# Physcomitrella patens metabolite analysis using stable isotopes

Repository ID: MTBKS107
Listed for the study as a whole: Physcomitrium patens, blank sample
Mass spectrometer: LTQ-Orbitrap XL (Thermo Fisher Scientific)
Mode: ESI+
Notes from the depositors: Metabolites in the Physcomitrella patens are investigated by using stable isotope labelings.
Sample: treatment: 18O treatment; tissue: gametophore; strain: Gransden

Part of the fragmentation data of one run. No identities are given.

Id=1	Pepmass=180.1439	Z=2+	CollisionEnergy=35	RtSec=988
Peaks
286.1970 100
216.1613 79
300.3434 53
58.9870 50
58.0615 44
301.2513 44
287.2148 23
59.9898 22
217.2705 13
201.1630 12
302.1924 11
202.2394 9
244.2449 6
150.6483 6
END

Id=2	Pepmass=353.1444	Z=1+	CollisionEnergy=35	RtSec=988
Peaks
335.0260 100
224.0706 29
223.0467 18
317.0419 17
334.3749 12
249.0449 11
204.1351 10
203.2024 9
343.8003 5
336.1948 4
231.1523 3
298.8767 3
333.1836 3
206.2305 2
END

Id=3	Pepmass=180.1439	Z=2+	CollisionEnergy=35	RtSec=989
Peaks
286.2021 100
216.1953 76
300.2128 51
59.0093 48
301.2402 42
58.0048 37
60.0309 21
287.2087 21
201.1562 15
302.3097 12
217.2450 10
244.1240 6
163.0105 6
210.2609 6
END

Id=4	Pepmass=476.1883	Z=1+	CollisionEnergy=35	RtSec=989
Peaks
329.1360 100
291.1342 9
458.1344 8
347.2043 4
301.1032 4
148.1378 3
457.3131 2
327.1682 1
346.1767 1
END

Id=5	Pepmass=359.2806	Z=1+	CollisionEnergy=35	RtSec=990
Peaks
300.2340 100
244.2153 36
272.2442 11
180.2172 2
216.1476 1
END

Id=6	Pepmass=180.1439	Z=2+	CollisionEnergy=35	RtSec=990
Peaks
286.1809 100
216.1706 73
300.2912 49
59.0196 45
301.1620 40
57.9959 37
60.0106 22
287.3559 17
302.1847 15
217.2947 11
201.1811 11
202.1594 7
244.2244 6
288.3202 4
END

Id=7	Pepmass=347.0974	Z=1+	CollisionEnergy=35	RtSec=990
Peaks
328.7882 100
230.9284 22
327.9666 11
213.0535 8
311.0990 5
126.9637 4
243.1003 4
283.0182 4
261.0643 2
225.1241 2
248.8896 2
144.9676 2
207.1109 2
267.2415 1
END

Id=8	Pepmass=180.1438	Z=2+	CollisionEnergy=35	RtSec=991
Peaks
286.1841 100
216.1192 78
58.9838 51
300.2552 48
58.0468 46
301.1996 39
287.2279 23
60.0231 20
217.2147 15
201.1545 14
302.3007 12
150.6518 9
202.2536 8
288.2629 6
END

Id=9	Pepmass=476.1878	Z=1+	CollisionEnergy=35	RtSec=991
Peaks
329.0502 100
291.1196 9
457.9848 8
301.1148 4
148.0797 3
347.2408 2
END

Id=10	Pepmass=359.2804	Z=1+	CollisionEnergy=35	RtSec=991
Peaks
300.2399 100
244.2068 36
272.2750 12
340.9955 1
216.2322 1
END

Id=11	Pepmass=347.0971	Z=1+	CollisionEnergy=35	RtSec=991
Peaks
328.6961 100
230.9559 19
213.0598 8
311.0818 4
127.0586 4
283.0627 4
243.1626 3
225.1182 2
261.1258 2
207.1518 2
249.0815 1
267.0864 1
293.1372 1
END

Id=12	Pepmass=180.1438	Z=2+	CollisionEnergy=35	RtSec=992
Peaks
286.2150 100
216.1444 81
58.9855 51
300.2815 49
57.9792 40
301.1903 36
287.2597 19
60.0302 19
302.3038 13
201.2438 13
217.2276 12
202.1727 8
288.2160 8
244.2818 5
END

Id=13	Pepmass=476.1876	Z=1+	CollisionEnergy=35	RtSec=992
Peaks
329.0333 100
291.1709 8
327.1881 7
330.1279 7
458.1404 6
301.1145 3
148.1068 3
345.1508 2
456.2657 2
457.4133 1
END

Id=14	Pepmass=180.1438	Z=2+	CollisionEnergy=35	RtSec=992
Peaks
286.2073 100
216.1740 67
59.0375 41
300.2316 40
301.1744 39
58.0182 34
60.0278 18
287.2390 16
201.1972 11
302.2655 8
217.2671 8
202.1620 7
244.3290 6
150.6492 5
END

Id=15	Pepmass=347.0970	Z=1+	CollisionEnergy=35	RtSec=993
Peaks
328.7630 100
231.0789 19
212.9936 8
327.8864 6
311.0649 5
127.0055 4
243.0801 4
224.9581 3
283.2050 2
261.1778 2
207.1791 1
301.0026 1
144.9917 1
293.1268 1
END

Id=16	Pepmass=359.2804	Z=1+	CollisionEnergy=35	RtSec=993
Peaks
300.1812 100
244.2056 38
272.2085 12
341.0355 2
END

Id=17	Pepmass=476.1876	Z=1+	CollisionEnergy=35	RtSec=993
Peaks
330.1537 100
329.0562 41
459.1253 15
292.0791 9
291.1196 7
302.2329 3
148.0589 3
348.1042 3
301.1098 3
149.1146 1
347.3134 1
END

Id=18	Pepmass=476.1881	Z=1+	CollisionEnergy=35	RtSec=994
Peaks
329.0962 100
291.1203 8
330.1962 7
327.1595 5
458.1105 4
301.1558 3
148.0401 3
345.1347 1
456.1974 1
459.2578 1
457.4789 1
END

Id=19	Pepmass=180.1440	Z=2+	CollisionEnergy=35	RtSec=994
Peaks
286.2471 100
216.1673 76
59.0119 49
301.1641 49
300.2090 46
58.0135 40
60.0264 22
287.2609 17
201.2073 17
302.3067 15
217.2312 12
202.2047 9
244.2062 6
288.2844 5
END

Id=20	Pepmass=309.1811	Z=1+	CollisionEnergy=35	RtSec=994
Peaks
100.0686 100
291.1323 2
299.9495 1
END

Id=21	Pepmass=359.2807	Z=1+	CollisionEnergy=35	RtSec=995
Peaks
300.1823 100
244.2214 35
272.2568 11
341.1413 2
230.1343 1
216.2765 1
END

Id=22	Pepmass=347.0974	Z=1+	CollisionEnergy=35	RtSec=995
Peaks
328.7529 100
231.0447 18
327.9240 9
213.0149 8
311.1042 6
126.9776 5
337.3956 5
338.3373 4
283.0237 4
243.1915 3
301.2014 3
261.1475 3
330.0129 2
225.0182 2
END

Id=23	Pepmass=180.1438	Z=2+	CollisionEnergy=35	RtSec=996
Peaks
286.2015 100
216.1766 80
59.0086 53
300.2424 49
58.0913 44
301.2186 39
60.1013 24
287.2491 23
201.2344 16
217.2758 15
163.1609 11
302.1982 10
202.1864 9
288.4117 8
END

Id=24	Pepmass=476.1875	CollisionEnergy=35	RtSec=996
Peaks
329.0444 100
291.2014 10
458.0263 9
301.0707 5
148.0868 4
346.9881 2
END

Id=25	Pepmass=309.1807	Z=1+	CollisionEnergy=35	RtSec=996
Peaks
100.0569 100
291.1434 1
300.1900 1
END

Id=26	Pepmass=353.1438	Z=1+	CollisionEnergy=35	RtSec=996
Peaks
335.0441 100
224.0934 64
223.1461 33
204.1148 27
203.1795 20
248.9246 12
317.0587 10
343.7467 5
178.1462 4
336.2609 4
177.2183 4
333.2462 3
220.9317 2
307.3478 2
END

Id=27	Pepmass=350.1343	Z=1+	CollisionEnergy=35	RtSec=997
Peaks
221.0938 100
332.1964 62
203.0959 53
175.1149 8
144.1103 1
333.2574 1
340.8993 1
END

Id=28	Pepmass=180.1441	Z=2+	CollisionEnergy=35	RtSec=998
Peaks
286.2136 100
216.2089 74
59.0346 49
301.2262 45
58.0250 43
300.2657 41
60.0811 21
287.1964 20
201.1166 14
217.1579 14
163.1530 13
302.2141 10
150.9760 7
202.1592 7
END

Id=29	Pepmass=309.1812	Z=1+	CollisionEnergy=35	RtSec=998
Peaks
291.1392 100
299.8946 29
263.1412 27
205.1897 19
203.0145 15
299.0488 15
292.1761 15
273.1379 10
277.1083 10
268.0917 7
161.9885 7
264.0779 7
261.1525 7
146.0793 6
END

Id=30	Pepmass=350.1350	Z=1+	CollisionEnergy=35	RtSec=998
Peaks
221.0781 100
332.1394 59
203.0714 52
175.1796 8
333.2343 1
144.1536 1
END

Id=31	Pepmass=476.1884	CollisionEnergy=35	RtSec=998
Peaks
329.0838 100
458.0292 10
291.0717 9
301.1147 5
148.0561 3
347.1818 2
END

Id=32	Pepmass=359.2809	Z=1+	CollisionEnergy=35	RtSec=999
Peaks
300.1993 100
244.2390 36
272.2186 12
341.1252 3
342.1939 2
216.2196 1
324.1863 1
349.6788 1
END

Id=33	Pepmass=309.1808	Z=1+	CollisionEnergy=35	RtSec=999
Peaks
100.0852 100
290.3549 2
291.2226 1
292.1003 1
273.0151 1
END

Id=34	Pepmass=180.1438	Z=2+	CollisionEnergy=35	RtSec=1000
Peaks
286.2109 100
216.1506 86
58.9833 55
300.1723 47
57.9720 45
301.1966 43
60.1035 23
287.2834 18
201.2428 14
302.3499 14
217.2473 14
272.2731 14
202.2401 10
150.5789 7
END

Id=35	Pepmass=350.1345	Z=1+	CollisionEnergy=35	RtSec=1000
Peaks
221.0692 100
332.1469 59
203.1358 55
175.1030 8
144.1524 1
146.1182 1
333.2264 1
END

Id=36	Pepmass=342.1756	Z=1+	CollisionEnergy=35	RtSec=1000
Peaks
162.9116 100
180.2073 51
117.1397 21
322.1875 3
322.9765 3
332.8795 3
282.3198 2
306.1315 2
296.1282 1
298.1641 1
END

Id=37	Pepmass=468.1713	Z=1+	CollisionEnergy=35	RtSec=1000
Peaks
220.1322 100
202.1003 8
450.1836 6
424.2741 3
184.0879 3
459.0748 1
432.0931 1
END

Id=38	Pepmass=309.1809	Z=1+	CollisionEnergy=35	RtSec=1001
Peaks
100.0676 100
101.1397 6
291.2065 1
END

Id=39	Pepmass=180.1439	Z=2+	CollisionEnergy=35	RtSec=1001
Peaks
286.1747 100
216.1799 81
58.9958 52
300.2739 50
58.0138 42
301.1815 41
272.3228 20
60.0830 19
287.2342 19
201.1355 13
217.2401 12
302.1852 11
202.2394 7
244.1412 6
END

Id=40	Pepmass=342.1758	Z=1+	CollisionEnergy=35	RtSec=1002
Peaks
324.6815 100
162.9920 68
180.1812 23
117.1326 14
282.1917 2
333.0872 2
322.2668 2
306.2257 1
296.2105 1
END

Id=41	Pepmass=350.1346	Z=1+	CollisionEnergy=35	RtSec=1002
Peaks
221.0650 100
332.1271 58
203.1327 52
175.1143 8
144.1557 2
END

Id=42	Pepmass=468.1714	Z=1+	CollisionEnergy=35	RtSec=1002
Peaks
220.1298 100
450.1150 8
202.0742 8
184.2163 3
424.2373 2
458.9987 2
409.3400 1
432.0601 1
406.2307 1
END

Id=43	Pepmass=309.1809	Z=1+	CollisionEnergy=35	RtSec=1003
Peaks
100.0530 100
101.0694 7
291.0453 2
290.1112 1
END

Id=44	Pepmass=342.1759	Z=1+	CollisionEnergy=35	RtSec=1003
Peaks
324.6549 100
162.9485 64
180.1468 18
117.1459 13
323.6945 13
322.3644 2
298.2961 1
296.2603 1
282.2602 1
305.9953 1
END

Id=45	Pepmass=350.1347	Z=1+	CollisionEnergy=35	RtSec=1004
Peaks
221.0698 100
332.1130 57
203.1460 51
175.1696 8
144.1305 2
333.1173 1
146.1408 1
END

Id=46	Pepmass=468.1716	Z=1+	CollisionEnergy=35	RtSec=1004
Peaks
220.1290 100
202.2015 7
450.2134 5
184.0999 3
458.9163 2
409.3549 2
449.5273 1
424.3467 1
END

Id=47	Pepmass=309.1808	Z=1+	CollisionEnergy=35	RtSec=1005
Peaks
100.0740 100
101.1055 7
291.2212 2
END

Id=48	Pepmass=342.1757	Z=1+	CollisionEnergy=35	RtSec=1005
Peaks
324.6563 100
162.9114 68
180.2314 14
117.1051 12
322.2611 2
298.2877 1
END

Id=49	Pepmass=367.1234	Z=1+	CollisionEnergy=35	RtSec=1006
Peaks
348.9488 100
348.2208 22
230.9839 21
330.8795 19
248.9386 14
329.8422 7
323.2114 3
119.0186 3
358.2839 2
357.6628 2
306.3208 2
127.1483 1
321.1190 1
350.0726 1
END

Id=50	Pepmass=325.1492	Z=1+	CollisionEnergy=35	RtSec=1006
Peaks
162.9942 100
117.0516 50
266.2375 18
114.1056 17
307.0570 16
221.1727 10
210.1537 6
280.2683 5
145.0701 4
306.2336 3
203.1129 2
98.9882 2
316.2956 2
308.3670 2
END

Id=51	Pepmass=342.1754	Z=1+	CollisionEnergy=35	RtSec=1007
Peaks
163.0888 100
117.0872 24
323.7556 18
322.8649 4
321.8792 2
298.1662 1
306.0538 1
END

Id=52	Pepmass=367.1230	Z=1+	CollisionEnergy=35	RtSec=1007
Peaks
348.9844 100
348.2940 26
330.6976 23
230.9277 22
249.1013 10
357.9171 4
312.8438 4
118.9633 3
323.1545 3
329.7921 2
306.2009 2
127.0187 2
229.1460 2
350.0266 2
END

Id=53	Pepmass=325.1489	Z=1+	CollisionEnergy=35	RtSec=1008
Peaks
162.9947 100
117.0072 44
114.0732 19
266.2244 18
307.1543 15
210.1824 7
221.1515 6
280.2224 5
306.3440 5
145.0838 3
316.3738 2
279.1761 2
265.2739 2
203.1921 2
END

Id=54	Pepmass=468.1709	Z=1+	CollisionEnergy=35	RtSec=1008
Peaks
220.1562 100
409.3935 10
202.0995 8
450.1165 8
184.1638 4
449.4996 2
458.8966 2
424.2497 2
422.1320 1
432.0850 1
END

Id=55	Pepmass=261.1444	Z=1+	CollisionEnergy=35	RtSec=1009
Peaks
132.1546 100
244.1490 31
86.0685 31
243.0971 7
198.1998 5
148.0809 1
END

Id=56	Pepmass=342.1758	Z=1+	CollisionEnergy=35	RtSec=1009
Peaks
324.6904 100
162.9164 66
323.7454 17
117.0875 14
180.1548 10
333.0493 2
322.7082 2
281.2556 2
282.2772 2
END

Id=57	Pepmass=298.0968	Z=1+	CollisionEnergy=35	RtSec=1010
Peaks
136.0236 100
163.0905 6
145.0403 2
96.9613 1
253.1310 1
280.1103 1
END

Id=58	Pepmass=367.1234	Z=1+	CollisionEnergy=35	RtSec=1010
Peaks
348.8642 100
330.6903 22
230.9150 18
249.0341 10
357.9230 7
312.8465 2
118.9476 2
347.3048 2
248.1459 2
127.1023 2
306.2725 2
323.2292 2
229.2002 1
312.1660 1
END

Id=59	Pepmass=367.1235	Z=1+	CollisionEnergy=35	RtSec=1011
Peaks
348.8904 100
230.9987 19
348.1261 13
249.0763 9
312.7732 3
358.2889 3
119.1106 3
127.0975 2
213.0615 1
350.2379 1
329.2441 1
346.9060 1
END

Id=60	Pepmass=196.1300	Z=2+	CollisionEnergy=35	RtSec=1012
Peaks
166.6878 100
332.2393 7
304.2433 3
60.0071 2
272.2067 2
333.3496 1
142.6723 1
END
